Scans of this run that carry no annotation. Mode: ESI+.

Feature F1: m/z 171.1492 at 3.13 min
55.0552; 103
66.0264; 40
66.0302; 26
69.0707; 50
72.0452; 589
83.0862; 158
89.0716; 620
97.0082; 62
103.9400; 15
126.9557; 43
130.0081; 33
144.9658; 44
148.0184; 78
171.1493; 1000

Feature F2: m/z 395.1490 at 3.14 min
81.0707; 224
208.0883; 220
235.0765; 285
236.0836; 195
237.0910; 390
253.0864; 192
289.1227; 508
291.1379; 852
307.1331; 653
317.1173; 232
333.1468; 254
359.1280; 431
377.1387; 1000
395.1503; 670

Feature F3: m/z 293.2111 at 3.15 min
67.0551; 376
69.0707; 321
79.0549; 317
81.0706; 457
91.0547; 255
93.0705; 336
95.0861; 269
97.0653; 226
105.0703; 214
119.0859; 196
121.1017; 282
257.1894; 205
275.2006; 651
293.2109; 1000

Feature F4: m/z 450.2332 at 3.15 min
55.0551; 99
83.0499; 210
101.0601; 35
111.0446; 199
113.0600; 64
127.0755; 32
155.0703; 765
173.0806; 180
217.1070; 167
389.1782; 91
433.2071; 1000
450.2334; 404

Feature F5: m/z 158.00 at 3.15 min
78.9977; 151
97.0082; 498
106.9924; 276
125.0028; 1000
139.0182; 41
148.0186; 33
158.0030; 27

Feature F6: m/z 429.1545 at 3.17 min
91.0548; 210
93.0704; 328
119.0493; 105
121.0651; 732
147.0443; 131
189.0550; 118
205.0860; 120
207.0652; 362
249.0753; 320
259.0965; 271
351.1220; 125
393.1336; 251
411.1445; 399
429.1543; 1000

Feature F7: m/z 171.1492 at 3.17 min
53.9400; 14
55.0551; 98
69.0706; 30
72.0452; 552
83.0862; 144
89.0716; 583
93.0581; 13
97.0082; 50
120.0238; 14
126.9558; 33
130.0078; 14
144.9660; 34
148.0188; 69
171.1492; 1000

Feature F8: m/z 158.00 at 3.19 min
78.9977; 155
97.0082; 504
106.9924; 282
125.0028; 1000
130.0653; 39
139.0182; 44
148.0186; 33
158.0029; 24

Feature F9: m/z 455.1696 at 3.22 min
208.0879; 204
223.0759; 64
233.0957; 161
235.0757; 67
289.1237; 168
291.1381; 1000
296.0921; 102
307.1328; 174
317.1175; 106
331.1322; 85
335.1261; 60
359.1301; 78
377.1378; 464
395.1488; 846

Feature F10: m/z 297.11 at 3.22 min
73.0476; 79
91.0582; 114
115.0545; 29
178.0778; 54
193.1009; 34
223.0754; 33
225.0426; 72
238.0987; 29
266.0940; 61
266.9992; 200
267.1014; 359
281.0512; 80
283.0305; 144
297.1122; 1000

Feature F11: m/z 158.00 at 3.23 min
78.9977; 147
97.0081; 521
106.9923; 292
125.0027; 1000
139.0181; 39
148.0184; 34
158.0030; 30

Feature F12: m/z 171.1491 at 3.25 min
53.9399; 15
55.0551; 124
69.0706; 38
72.0451; 597
83.0862; 144
89.0715; 614
97.0082; 63
121.9502; 14
126.9555; 42
130.0080; 25
144.9660; 39
147.9641; 13
148.0183; 55
171.1492; 1000

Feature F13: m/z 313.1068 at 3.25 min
67.0549; 22
81.0704; 71
91.0545; 31
147.1170; 38
165.1274; 39
182.0726; 27
253.0855; 67
267.0651; 81
268.0730; 96
269.0802; 24
277.2162; 65
281.0807; 1000
283.0969; 203
313.1066; 928

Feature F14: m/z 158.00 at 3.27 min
78.9977; 149
97.0081; 510
102.0917; 47
106.9923; 288
125.0027; 1000
130.0652; 33
139.0182; 45
148.0185; 34
158.0030; 24

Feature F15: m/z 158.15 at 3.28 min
57.0707; 46
78.9977; 146
97.0081; 484
102.0918; 177
106.9923; 278
125.0027; 1000
130.0652; 39
139.0181; 52
148.0184; 24
158.1540; 609

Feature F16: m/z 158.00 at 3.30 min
57.0708; 102
78.9977; 139
97.0081; 483
102.0918; 303
106.9924; 279
125.0028; 1000
130.0653; 37
139.0183; 50
148.0185; 31
158.0030; 21

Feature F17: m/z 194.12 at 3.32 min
58.0660; 146
82.9338; 23
107.0496; 125
135.0441; 488
137.0595; 28
141.9703; 21
142.9780; 12
149.0598; 20
170.9734; 53
194.1176; 1000

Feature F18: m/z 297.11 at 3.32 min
73.0476; 117
91.0582; 182
178.0779; 66
193.1013; 41
225.0428; 92
227.0217; 29
237.0912; 28
266.0937; 55
266.9994; 291
267.1016; 324
279.0653; 51
281.0507; 100
283.0309; 165
297.1121; 1000

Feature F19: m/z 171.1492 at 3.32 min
53.9399; 12
55.0551; 87
69.0705; 36
72.0452; 526
83.0862; 156
88.9528; 12
89.0716; 555
97.0082; 51
120.0239; 14
126.9555; 39
130.0083; 33
144.9660; 30
148.0186; 62
171.1492; 1000

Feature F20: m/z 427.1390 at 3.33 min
169.0651; 141
195.0443; 83
241.0487; 164
243.0660; 80
251.0342; 128
253.0501; 139
269.0451; 186
287.0557; 161
315.0497; 414
333.0604; 1000
351.0715; 346
391.1188; 150
409.1280; 616
427.1373; 935

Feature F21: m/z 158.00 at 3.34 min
57.0707; 43
78.9977; 145
97.0081; 502
102.0918; 120
106.9924; 260
125.0027; 1000
139.0182; 41
148.0184; 30
158.0027; 27

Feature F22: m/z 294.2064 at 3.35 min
69.0707; 94
124.0396; 517
138.0547; 101
152.0706; 48
166.0863; 92
192.1022; 95
276.1961; 1000

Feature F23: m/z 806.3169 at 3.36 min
79.0549; 94
81.0706; 317
235.0750; 49
279.0656; 56
289.1214; 84
307.1333; 79
317.1172; 41
331.1330; 37
335.1274; 140
347.1282; 145
359.1283; 39
377.1375; 73
395.1491; 1000
412.1746; 101

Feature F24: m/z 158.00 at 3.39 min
57.0707; 24
78.9977; 145
97.0081; 482
102.0918; 74
106.9924; 292
125.0028; 1000
139.0182; 36
148.0188; 29
158.0030; 25

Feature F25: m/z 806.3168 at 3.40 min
79.0550; 154
81.0706; 407
235.0755; 55
251.0686; 41
289.1217; 119
307.1341; 49
331.1326; 51
335.1279; 135
347.1277; 79
377.1402; 53
395.1491; 1000
412.1742; 63
535.6180; 35
644.0470; 35

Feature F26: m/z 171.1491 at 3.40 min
53.9398; 15
55.0552; 100
69.0706; 42
72.0452; 528
83.0862; 131
89.0716; 548
97.0081; 53
120.0242; 12
126.9558; 31
128.9509; 11
130.0081; 27
144.9662; 30
148.0186; 57
171.1493; 1000

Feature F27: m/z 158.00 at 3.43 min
78.9977; 147
97.0081; 483
102.0919; 53
106.9924; 278
125.0028; 1000
139.0182; 38
148.0184; 28
158.0028; 24

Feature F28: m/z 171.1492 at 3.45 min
55.0551; 101
69.0705; 39
72.0452; 519
83.0862; 152
88.9529; 27
89.0715; 575
97.0082; 56
120.0237; 26
126.9556; 31
130.0080; 30
144.9657; 16
147.9643; 12
148.0185; 94
171.1492; 1000

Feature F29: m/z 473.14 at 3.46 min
65.0394; 49
121.0282; 59
133.0283; 32
139.0397; 20
149.0235; 875
175.0396; 47
193.0498; 247
341.0646; 103
359.0762; 97
385.0919; 293
429.1183; 326
473.1445; 1000

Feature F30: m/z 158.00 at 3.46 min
78.9978; 140
97.0081; 492
102.0919; 41
106.9924; 275
125.0028; 1000
139.0182; 52
148.0184; 33
158.0032; 24

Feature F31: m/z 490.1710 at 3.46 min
67.0914; 28
121.0287; 29
149.0234; 542
193.0495; 195
341.0673; 20
385.0936; 124
429.1178; 219
473.1445; 1000
490.1683; 24

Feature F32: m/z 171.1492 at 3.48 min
53.9399; 27
55.0551; 91
69.0706; 48
72.0452; 537
78.9976; 15
83.0862; 158
89.0716; 579
97.0080; 68
120.0235; 15
126.9556; 38
130.0079; 34
144.9660; 32
148.0186; 68
171.1493; 1000

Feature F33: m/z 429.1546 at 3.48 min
65.9593; 241
98.9846; 175
149.0235; 43
155.0491; 120
183.0441; 157
211.0389; 192
229.0489; 260
257.0444; 109
275.0547; 369
293.0653; 235
335.0741; 62
353.0871; 998
369.1345; 104
429.1567; 1000

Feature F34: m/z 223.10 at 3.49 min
73.0475; 79
91.0581; 99
121.0287; 35
149.0234; 1000
169.0345; 21
177.0548; 271
191.0013; 22
192.9811; 24
207.0316; 100
209.0116; 283

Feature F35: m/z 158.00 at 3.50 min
78.9977; 141
97.0082; 467
102.0918; 35
106.9924; 293
125.0028; 1000
139.0182; 49
148.0186; 30
158.0031; 21

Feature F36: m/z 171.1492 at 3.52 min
53.9399; 27
55.0551; 107
65.9573; 42
69.0707; 67
72.0451; 586
83.0863; 158
89.0715; 656
97.0082; 79
120.0235; 30
126.9556; 42
130.0078; 16
135.1172; 27
148.0186; 69
171.1493; 1000

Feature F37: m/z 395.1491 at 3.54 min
79.0550; 317
81.0706; 1000
207.0811; 107
235.0765; 118
237.0540; 109
279.0662; 143
289.1223; 331
307.1332; 224
317.1176; 159
335.1273; 626
347.1273; 333
359.1273; 204
377.1387; 458
395.1494; 283

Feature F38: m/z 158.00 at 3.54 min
78.9977; 149
97.0081; 528
102.0917; 31
106.9924; 280
125.0028; 1000
139.0182; 42
148.0185; 32
158.0030; 25

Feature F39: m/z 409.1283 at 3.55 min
93.0706; 62
157.0651; 71
169.0654; 68
185.0603; 155
195.0440; 150
223.0400; 187
251.0345; 356
269.0458; 226
287.0547; 596
315.0508; 681
333.0609; 439
363.1225; 153
391.1182; 59
409.1240; 1000

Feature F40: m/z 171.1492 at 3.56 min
55.0551; 105
69.0705; 33
72.0452; 571
83.0862; 136
88.9532; 14
89.0716; 627
93.0579; 14
93.0703; 14
97.0082; 54
126.9557; 31
130.0080; 15
144.9663; 51
148.0186; 50
171.1494; 1000

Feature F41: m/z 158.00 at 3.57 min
78.9977; 153
97.0081; 535
102.0918; 33
106.9924; 313
125.0028; 1000
139.0182; 44
148.0185; 33
158.0030; 26

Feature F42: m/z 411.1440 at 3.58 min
61.0293; 120
155.0495; 63
183.0440; 111
211.0390; 777
229.0496; 322
257.0453; 50
271.0595; 65
289.0706; 311
305.1173; 95
317.0656; 445
335.0761; 245
365.1385; 153
393.1272; 75
411.1436; 1000

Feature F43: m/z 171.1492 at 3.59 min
55.0552; 121
66.0928; 20
66.0967; 33
69.0706; 44
72.0452; 573
83.0863; 153
89.0716; 610
97.0082; 54
120.0240; 28
126.9555; 49
130.0081; 30
144.9663; 24
148.0185; 67
171.1494; 1000

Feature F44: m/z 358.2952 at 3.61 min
67.0551; 87
81.0705; 90
83.0862; 58
93.0706; 71
95.0862; 89
96.9310; 59
175.0964; 105
259.2069; 58
277.2162; 1000
295.2267; 264

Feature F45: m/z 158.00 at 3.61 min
78.9978; 158
97.0082; 514
102.0919; 22
106.9925; 319
125.0029; 1000
139.0183; 49
148.0189; 33
158.0036; 24

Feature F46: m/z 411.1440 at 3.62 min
61.0292; 57
93.0704; 66
155.0489; 90
183.0441; 96
211.0392; 695
229.0501; 293
257.0448; 63
289.0710; 318
305.1185; 89
317.0660; 433
335.0767; 252
365.1400; 157
393.1321; 83
411.1438; 1000

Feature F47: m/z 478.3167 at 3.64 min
67.0551; 76
69.0705; 52
79.0550; 28
81.0705; 48
83.0862; 27
93.0704; 27
95.0860; 59
103.0547; 62
120.0811; 1000
166.0863; 391
277.2169; 41
460.3053; 204
478.3162; 483

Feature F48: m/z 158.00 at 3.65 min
78.9978; 159
97.0082; 481
102.0919; 29
106.9924; 265
125.0028; 1000
139.0183; 44
148.0189; 33
158.0032; 24

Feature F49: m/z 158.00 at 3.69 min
78.9977; 166
97.0082; 502
102.0917; 26
106.9924; 278
125.0028; 1000
139.0182; 37
148.0184; 26
158.0030; 33

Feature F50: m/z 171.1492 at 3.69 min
55.0551; 98
67.0180; 15
69.0706; 33
72.0452; 571
83.0863; 147
89.0716; 607
97.0083; 65
125.0962; 15
126.9554; 30
130.0079; 27
144.9661; 34
147.9646; 14
148.0185; 71
171.1493; 1000

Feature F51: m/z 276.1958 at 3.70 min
55.0552; 13
69.0707; 105
124.0396; 650
138.0553; 170
152.0707; 53
164.0706; 14
166.0862; 123
192.1019; 101
276.1961; 1000

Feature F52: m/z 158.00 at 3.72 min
78.9977; 144
97.0082; 504
102.0918; 25
106.9924; 285
125.0028; 1000
139.0184; 49
148.0184; 38
158.0032; 25

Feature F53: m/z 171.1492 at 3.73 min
55.0551; 125
67.0180; 27
69.0707; 57
72.0452; 639
83.0862; 195
89.0716; 643
97.0081; 67
120.0240; 29
126.9557; 31
128.9506; 15
130.0083; 40
144.9662; 35
148.0189; 89
171.1494; 1000

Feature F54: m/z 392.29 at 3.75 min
57.0708; 112
67.0904; 46
71.0864; 232
72.0897; 59
113.1329; 24
121.0289; 40
149.0235; 1000
150.0269; 490
167.0341; 166
168.0375; 85

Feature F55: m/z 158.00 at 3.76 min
78.9978; 147
97.0082; 509
102.0917; 27
106.9924; 286
125.0028; 1000
139.0182; 40
148.0185; 28
158.0028; 26

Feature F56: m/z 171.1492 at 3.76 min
55.0551; 85
67.0207; 15
69.0706; 46
72.0451; 558
83.0862; 141
89.0715; 616
93.0581; 22
97.0083; 59
107.0862; 15
120.0238; 26
126.9556; 35
130.0081; 30
148.0188; 81
171.1493; 1000

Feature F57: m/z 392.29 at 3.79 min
57.0708; 134
71.0863; 138
72.0895; 38
149.0235; 1000
150.0268; 502
167.0340; 166
168.0374; 76
280.1611; 35

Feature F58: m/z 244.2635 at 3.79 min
50.9708; 5
57.0708; 122
62.0609; 158
65.9583; 49
71.0863; 95
78.0157; 5
85.1019; 48
114.0841; 5
156.1658; 5
244.2636; 1000

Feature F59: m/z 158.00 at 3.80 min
78.9978; 146
97.0082; 494
102.0919; 23
106.9924; 282
125.0028; 1000
139.0184; 46
148.0188; 31
158.0029; 24

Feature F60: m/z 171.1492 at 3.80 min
55.0551; 101
69.0706; 50
72.0452; 561
83.0862; 141
88.9530; 26
89.0716; 529
97.0084; 75
120.0238; 26
126.9556; 40
130.0081; 25
135.1171; 31
144.9660; 32
148.0186; 63
171.1494; 1000

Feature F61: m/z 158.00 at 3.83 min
78.9978; 145
97.0082; 500
102.0920; 23
106.9925; 284
121.0078; 21
125.0029; 1000
139.0184; 48
148.0185; 31
158.0033; 28

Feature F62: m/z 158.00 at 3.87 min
78.9978; 138
97.0082; 516
102.0920; 30
106.9924; 279
125.0028; 1000
139.0183; 46
148.0186; 37
158.0031; 29

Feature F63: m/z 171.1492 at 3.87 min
55.0552; 113
69.0706; 39
72.0452; 544
83.0862; 144
88.9529; 25
89.0716; 616
97.0081; 50
120.0240; 24
126.9557; 38
130.0081; 35
144.9663; 28
147.9656; 15
148.0186; 77
171.1493; 1000

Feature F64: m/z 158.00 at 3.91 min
78.9977; 140
97.0082; 484
102.0919; 25
106.9924; 290
125.0028; 1000
139.0183; 50
148.0189; 38
158.0029; 23

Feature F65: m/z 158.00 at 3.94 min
78.9978; 146
97.0082; 498
102.0919; 23
106.9925; 274
125.0028; 1000
139.0183; 47
148.0187; 33
158.0031; 22

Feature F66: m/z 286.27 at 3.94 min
57.0707; 68
58.0659; 76
71.0862; 75
86.0607; 312
100.0761; 82
104.0710; 34
268.2636; 1000

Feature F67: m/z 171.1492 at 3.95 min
55.0551; 115
67.0889; 27
69.0706; 38
72.0452; 555
83.0862; 167
89.0716; 590
97.0080; 56
120.0240; 34
125.0963; 25
126.9556; 30
130.0080; 34
144.9662; 14
148.0188; 66
171.1494; 1000

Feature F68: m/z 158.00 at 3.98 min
78.9978; 151
97.0082; 517
102.0919; 26
106.9925; 276
125.0029; 1000
139.0184; 50
148.0185; 36
158.0033; 25

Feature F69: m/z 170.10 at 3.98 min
55.9353; 39
65.0394; 6
70.9587; 9
88.9692; 23
92.0502; 150
93.0579; 244
114.9719; 10
128.9510; 176
146.9616; 157
146.9801; 24
153.0702; 12
170.0966; 1000

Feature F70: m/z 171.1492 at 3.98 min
55.0551; 109
69.0707; 28
72.0452; 558
83.0863; 165
89.0716; 555
92.0501; 25
93.0581; 30
94.0609; 44
97.0080; 65
120.0239; 33
126.9558; 31
130.0081; 33
148.0185; 82
171.1493; 1000

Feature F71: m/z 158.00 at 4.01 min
78.9978; 147
97.0082; 504
102.0921; 20
106.9924; 294
125.0028; 1000
139.0183; 46
148.0186; 37
158.0031; 29

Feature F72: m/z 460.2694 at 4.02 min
69.0343; 52
91.0548; 67
107.0860; 158
119.0859; 1000
129.0550; 27
135.0806; 216
281.1386; 33
415.2119; 344
460.2694; 404

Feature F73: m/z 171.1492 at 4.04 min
55.0551; 110
69.0705; 35
72.0452; 518
83.0862; 143
89.0716; 580
92.0499; 14
94.0611; 14
97.0084; 55
120.0240; 24
126.9555; 38
130.0079; 33
144.9660; 30
148.0182; 57
171.1493; 1000

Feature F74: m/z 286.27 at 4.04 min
57.0707; 79
58.0660; 57
70.0658; 42
86.0607; 190
100.0762; 167
268.2636; 1000

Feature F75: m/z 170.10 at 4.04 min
55.9353; 49
65.0393; 13
88.9692; 30
92.0502; 125
93.0579; 209
114.9717; 12
128.9510; 220
128.9712; 6
146.9615; 189
146.9801; 28
153.0697; 14
170.0965; 1000

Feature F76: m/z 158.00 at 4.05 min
78.9978; 147
97.0082; 483
102.0919; 22
106.9925; 273
125.0028; 1000
139.0182; 43
148.0187; 35
158.0031; 26

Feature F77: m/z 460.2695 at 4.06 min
69.0342; 66
91.0545; 59
107.0860; 134
119.0859; 1000
135.0806; 213
281.1385; 23
415.2117; 339
460.2708; 424

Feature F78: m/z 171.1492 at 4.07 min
55.0552; 86
69.0707; 22
72.0452; 539
83.0862; 145
88.9533; 15
89.0716; 611
94.0612; 29
97.0081; 32
120.0238; 25
126.9554; 29
130.0080; 14
144.9657; 26
148.0189; 55
171.1493; 1000

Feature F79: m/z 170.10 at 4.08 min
55.9352; 52
70.9585; 17
88.9691; 36
90.9481; 6
92.0501; 147
93.0579; 218
114.9717; 8
123.9659; 7
128.9510; 240
128.9712; 8
146.9615; 227
146.9802; 37
153.0706; 6
170.0965; 1000

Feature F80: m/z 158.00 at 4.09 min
78.9978; 141
97.0082; 504
102.0918; 28
106.9925; 282
125.0029; 1000
139.0184; 48
148.0187; 35
158.0031; 29

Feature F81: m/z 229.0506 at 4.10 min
66.0827; 107
66.0863; 90
81.0705; 38
109.1016; 38
113.9269; 30
229.0506; 1000

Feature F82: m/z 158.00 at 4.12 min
78.9978; 151
97.0082; 525
102.0919; 24
106.9924; 292
125.0028; 1000
139.0183; 34
148.0185; 34
158.0029; 24

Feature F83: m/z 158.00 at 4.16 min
78.9978; 138
97.0082; 459
102.0919; 29
106.9924; 249
125.0029; 1000
139.0184; 43
148.0189; 31
158.0031; 28

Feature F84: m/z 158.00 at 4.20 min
78.9978; 134
97.0082; 479
102.0918; 32
106.9924; 261
125.0028; 1000
139.0185; 43
148.0186; 37
158.0029; 23

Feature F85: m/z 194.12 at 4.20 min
58.0660; 135
107.0496; 138
135.0443; 489
137.0598; 27
149.0592; 16
170.9727; 32
194.1178; 1000

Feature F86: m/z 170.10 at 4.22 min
55.9352; 52
65.0393; 7
70.9586; 9
88.9691; 37
92.0501; 124
93.0579; 188
114.9717; 18
123.9660; 6
128.9511; 286
146.9615; 235
146.9819; 29
153.0696; 9
160.9773; 6
170.0966; 1000

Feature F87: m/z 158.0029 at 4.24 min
78.9978; 140
97.0082; 501
102.0921; 26
106.9924; 267
125.0028; 1000
139.0184; 47
148.0186; 41
158.0032; 31

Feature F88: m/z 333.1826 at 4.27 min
64.0091; 38
256.1926; 38
267.1515; 37
309.8714; 46
333.1811; 1000

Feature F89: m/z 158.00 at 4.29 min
78.9978; 137
97.0082; 463
102.0918; 35
106.9925; 269
125.0029; 1000
139.0181; 38
148.0186; 44
158.0033; 32

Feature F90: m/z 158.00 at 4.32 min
78.9978; 152
97.0082; 518
102.0917; 34
106.9925; 281
125.0029; 1000
139.0182; 41
148.0187; 31
158.0033; 28

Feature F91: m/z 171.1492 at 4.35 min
55.0551; 113
69.0707; 34
72.0452; 577
83.0863; 157
88.9531; 24
89.0716; 651
93.0580; 24
97.0083; 48
97.1015; 24
107.0858; 27
125.0962; 31
126.9557; 29
148.0186; 67
171.1494; 1000

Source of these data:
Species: Epicoccum nigrum
Mass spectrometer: Q Exactive Plus
Preparation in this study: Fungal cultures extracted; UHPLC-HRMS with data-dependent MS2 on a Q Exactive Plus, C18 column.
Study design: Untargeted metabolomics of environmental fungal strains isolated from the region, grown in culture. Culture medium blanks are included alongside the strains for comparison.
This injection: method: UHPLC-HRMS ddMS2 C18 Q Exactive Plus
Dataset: environmental fungi dataset 01
